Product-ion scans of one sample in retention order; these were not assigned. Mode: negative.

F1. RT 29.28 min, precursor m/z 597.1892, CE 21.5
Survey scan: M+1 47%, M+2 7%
strong (>30%): 115.919 158.974
medium (5-30%): 91.021 100.932 112.984 309.902 505.503
weak (<5%): 73.988 89.010 105.077 229.037 248.202 250.053 255.844 260.956 305.001

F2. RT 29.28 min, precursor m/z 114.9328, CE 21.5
strong (>30%): 68.994 99.924 114.933
medium (5-30%): 71.012 97.930
weak (<5%): 59.013 90.930

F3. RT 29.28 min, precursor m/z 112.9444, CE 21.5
strong (>30%): 68.994

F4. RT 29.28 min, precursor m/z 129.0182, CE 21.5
strong (>30%): 61.987 85.028 99.925 129.018
medium (5-30%): 101.023

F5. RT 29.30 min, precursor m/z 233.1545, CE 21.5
strong (>30%): 233.152
medium (5-30%): 112.984 138.999 188.943 200.866 200.940 201.941
weak (<5%): 72.068 99.013 100.924 137.003 139.894 144.952 157.885 158.893 159.066 159.893 176.942 201.864 212.984

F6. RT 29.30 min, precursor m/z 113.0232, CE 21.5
strong (>30%): 68.994

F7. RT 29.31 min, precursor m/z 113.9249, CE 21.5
strong (>30%): 68.994 69.998
medium (5-30%): 59.049 113.925
weak (<5%): 57.033 97.930

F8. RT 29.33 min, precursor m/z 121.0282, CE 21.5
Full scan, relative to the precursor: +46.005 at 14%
strong (>30%): 121.028
medium (5-30%): 69.916
weak (<5%): 94.028

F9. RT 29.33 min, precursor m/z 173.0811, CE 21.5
strong (>30%): 111.080 173.081
medium (5-30%): 57.033 59.012 78.953 99.924 112.984 116.927 129.878 156.894
weak (<5%): 53.954 71.012 76.957 87.944 127.111 128.879 129.091

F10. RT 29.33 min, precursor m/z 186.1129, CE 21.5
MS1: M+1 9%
strong (>30%): 125.096 186.113
medium (5-30%): 142.897 158.892
weak (<5%): 50.984 89.003 97.931 99.924 115.919 139.888 142.970 150.950

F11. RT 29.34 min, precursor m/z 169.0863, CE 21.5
strong (>30%): 125.096 169.086
medium (5-30%): 71.040 71.046 71.049 97.065 125.059 134.864 134.893
weak (<5%): 123.080

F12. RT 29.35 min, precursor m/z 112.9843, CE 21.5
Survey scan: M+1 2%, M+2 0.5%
strong (>30%): 68.994
medium (5-30%): 112.984

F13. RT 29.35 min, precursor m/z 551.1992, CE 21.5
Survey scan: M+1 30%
strong (>30%): 112.984
medium (5-30%): 68.994

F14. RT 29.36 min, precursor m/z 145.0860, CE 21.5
strong (>30%): 100.932 115.919
medium (5-30%): 83.049 99.080 99.924 101.059 116.919 145.086
weak (<5%): 101.932 116.927

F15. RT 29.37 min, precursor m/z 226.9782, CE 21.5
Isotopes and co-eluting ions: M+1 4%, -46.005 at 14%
strong (>30%): 112.984
medium (5-30%): 68.994

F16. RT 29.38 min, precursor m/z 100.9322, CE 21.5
strong (>30%): 100.932
weak (<5%): 57.033

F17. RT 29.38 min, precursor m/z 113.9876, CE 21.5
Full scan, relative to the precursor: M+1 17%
strong (>30%): 68.994 69.998
medium (5-30%): 59.049 113.988
weak (<5%): 57.033 97.930

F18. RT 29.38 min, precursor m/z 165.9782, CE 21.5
strong (>30%): 165.978
weak (<5%): 101.879 122.031

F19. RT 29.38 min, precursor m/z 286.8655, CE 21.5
strong (>30%): 254.875
medium (5-30%): 112.984 160.888 255.876
weak (<5%): 286.866

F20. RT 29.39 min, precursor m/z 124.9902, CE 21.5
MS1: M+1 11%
strong (>30%): 96.959 124.990
medium (5-30%): 71.041 71.045 71.049

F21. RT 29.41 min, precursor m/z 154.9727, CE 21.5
strong (>30%): 112.984
medium (5-30%): 58.990 60.986 68.994

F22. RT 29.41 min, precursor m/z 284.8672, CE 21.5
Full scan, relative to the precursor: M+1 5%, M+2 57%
strong (>30%): 252.877
medium (5-30%): 158.889
weak (<5%): 112.984 284.867

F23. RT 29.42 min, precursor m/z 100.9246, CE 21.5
strong (>30%): 100.925
medium (5-30%): 70.899
weak (<5%): 57.033

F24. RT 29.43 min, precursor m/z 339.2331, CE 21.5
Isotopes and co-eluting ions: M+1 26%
strong (>30%): 339.233
weak (<5%): 163.112

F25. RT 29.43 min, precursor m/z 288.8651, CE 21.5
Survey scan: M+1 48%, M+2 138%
strong (>30%): 256.875
medium (5-30%): 162.887
weak (<5%): 288.865

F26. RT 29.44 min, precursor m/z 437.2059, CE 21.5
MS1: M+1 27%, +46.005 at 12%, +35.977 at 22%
strong (>30%): 112.984
medium (5-30%): 68.994

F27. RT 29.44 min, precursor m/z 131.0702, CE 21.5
strong (>30%): 71.026 85.064 87.044 113.925 131.070
medium (5-30%): 69.033 99.925

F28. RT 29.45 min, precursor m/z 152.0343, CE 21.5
strong (>30%): 152.034
weak (<5%): 106.932 108.044 119.899 120.895 122.036

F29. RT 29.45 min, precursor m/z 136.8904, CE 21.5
strong (>30%): 93.033 136.891
medium (5-30%): 71.040 71.045 71.049 93.044 108.020
weak (<5%): 65.944 120.929

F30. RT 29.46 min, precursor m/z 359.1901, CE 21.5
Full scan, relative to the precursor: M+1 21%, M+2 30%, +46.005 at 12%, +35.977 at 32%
strong (>30%): 112.984 233.166 295.182
medium (5-30%): 100.951 164.839 247.877

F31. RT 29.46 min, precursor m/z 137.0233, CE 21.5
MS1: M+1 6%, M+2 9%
strong (>30%): 93.033 137.023
medium (5-30%): 108.020 124.096

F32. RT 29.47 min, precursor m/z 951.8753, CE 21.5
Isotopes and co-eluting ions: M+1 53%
strong (>30%): 951.876
weak (<5%): 94.895 140.990 397.251 593.546 836.970

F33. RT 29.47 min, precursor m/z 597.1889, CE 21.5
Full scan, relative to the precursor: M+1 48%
strong (>30%): 115.919 158.975
medium (5-30%): 91.021 100.932 112.984 310.903
weak (<5%): 77.072 129.837 158.022 160.970 266.233 309.901 384.442 426.344 457.902 523.163

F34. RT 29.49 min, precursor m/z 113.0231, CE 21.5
strong (>30%): 68.994

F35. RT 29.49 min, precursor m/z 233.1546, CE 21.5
strong (>30%): 233.156
medium (5-30%): 112.984 138.999 188.943 200.940 201.941
weak (<5%): 75.035 99.925 100.925 137.004 145.076 157.884 158.885 159.893 176.941 200.866 201.865 215.155

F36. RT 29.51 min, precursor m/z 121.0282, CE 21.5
strong (>30%): 121.028
weak (<5%): 61.907 94.028

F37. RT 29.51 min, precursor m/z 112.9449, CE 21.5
strong (>30%): 68.994

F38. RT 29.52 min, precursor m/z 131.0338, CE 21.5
strong (>30%): 85.065 87.044 113.925 131.034
medium (5-30%): 99.924

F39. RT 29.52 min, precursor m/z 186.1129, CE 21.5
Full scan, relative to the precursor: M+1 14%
strong (>30%): 125.096 186.113
medium (5-30%): 142.897 158.892
weak (<5%): 82.092 97.914 133.854 139.888 142.094 157.163

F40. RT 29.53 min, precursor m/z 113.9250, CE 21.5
strong (>30%): 68.994 69.998 113.925
medium (5-30%): 59.049

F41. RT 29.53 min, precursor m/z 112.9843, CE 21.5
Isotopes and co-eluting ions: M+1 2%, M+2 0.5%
strong (>30%): 68.994
medium (5-30%): 112.984

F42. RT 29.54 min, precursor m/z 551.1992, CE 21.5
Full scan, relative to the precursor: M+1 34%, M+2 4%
strong (>30%): 112.984
medium (5-30%): 68.994

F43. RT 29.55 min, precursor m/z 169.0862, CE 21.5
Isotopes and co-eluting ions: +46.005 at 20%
strong (>30%): 125.096 169.086
medium (5-30%): 97.065 123.081 125.059 134.864 134.893
weak (<5%): 53.004 83.049 97.028 132.867

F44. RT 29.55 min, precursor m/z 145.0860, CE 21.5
strong (>30%): 100.932 115.919
medium (5-30%): 83.049 99.080 99.924 101.059 116.919 145.086
weak (<5%): 101.932 116.927

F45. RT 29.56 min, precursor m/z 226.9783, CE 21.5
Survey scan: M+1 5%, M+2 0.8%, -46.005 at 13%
strong (>30%): 112.984
medium (5-30%): 68.994

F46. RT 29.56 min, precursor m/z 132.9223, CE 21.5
strong (>30%): 115.919
medium (5-30%): 100.932 132.922
weak (<5%): 116.919

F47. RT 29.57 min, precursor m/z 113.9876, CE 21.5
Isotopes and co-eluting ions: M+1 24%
strong (>30%): 68.994 69.998
medium (5-30%): 113.988
weak (<5%): 57.033 59.049 71.037 97.930

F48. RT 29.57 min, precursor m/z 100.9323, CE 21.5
strong (>30%): 100.932
weak (<5%): 57.033 84.110

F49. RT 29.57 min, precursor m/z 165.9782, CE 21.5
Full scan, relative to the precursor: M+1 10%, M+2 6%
strong (>30%): 165.978
weak (<5%): 105.866 122.023 122.031

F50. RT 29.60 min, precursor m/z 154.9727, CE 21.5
strong (>30%): 60.986 112.984
medium (5-30%): 58.990 68.994
weak (<5%): 154.973

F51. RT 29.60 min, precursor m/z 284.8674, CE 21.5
strong (>30%): 252.877
medium (5-30%): 112.985 158.889

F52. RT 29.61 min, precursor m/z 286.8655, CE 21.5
strong (>30%): 254.875
medium (5-30%): 112.984 160.888
weak (<5%): 255.877

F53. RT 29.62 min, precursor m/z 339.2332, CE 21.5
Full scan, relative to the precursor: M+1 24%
strong (>30%): 339.233
weak (<5%): 163.112

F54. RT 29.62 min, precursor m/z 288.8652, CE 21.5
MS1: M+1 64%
strong (>30%): 256.875
medium (5-30%): 162.888

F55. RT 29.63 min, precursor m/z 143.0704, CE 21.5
strong (>30%): 61.987 98.938 99.044 113.925 143.070
medium (5-30%): 83.935

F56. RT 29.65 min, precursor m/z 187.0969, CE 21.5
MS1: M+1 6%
strong (>30%): 125.096 187.097
medium (5-30%): 99.924 115.919 142.897 143.898 158.892 159.893
weak (<5%): 59.012 93.003 100.932 111.850 116.927 125.060 126.099 141.127 142.943 143.070 143.106 146.946 169.087

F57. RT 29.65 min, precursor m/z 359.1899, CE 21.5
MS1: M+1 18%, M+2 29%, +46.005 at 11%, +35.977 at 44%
strong (>30%): 112.984 233.165 295.181 359.186
medium (5-30%): 99.975 208.162 295.036 322.052

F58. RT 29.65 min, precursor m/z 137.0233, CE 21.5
strong (>30%): 93.033 137.023
medium (5-30%): 93.044 108.020 124.841

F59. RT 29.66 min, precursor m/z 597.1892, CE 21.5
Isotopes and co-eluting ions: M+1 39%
strong (>30%): 115.919 158.975
medium (5-30%): 91.020 100.932 112.984 309.900 310.900 505.499
weak (<5%): 86.885 93.889 115.108 182.002 394.828 525.472

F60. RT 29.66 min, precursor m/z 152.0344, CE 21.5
strong (>30%): 152.034
weak (<5%): 108.044 120.896 122.036

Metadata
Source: Solanum lycopersicum
Mass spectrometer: Thermo Q Exactive Plus Orbitrap
Strain: Moneymaker
Treatment: control (no waterlogging)
Extract: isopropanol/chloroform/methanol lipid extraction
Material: roots
Method: C30 reversed phase, negative mode
Sample: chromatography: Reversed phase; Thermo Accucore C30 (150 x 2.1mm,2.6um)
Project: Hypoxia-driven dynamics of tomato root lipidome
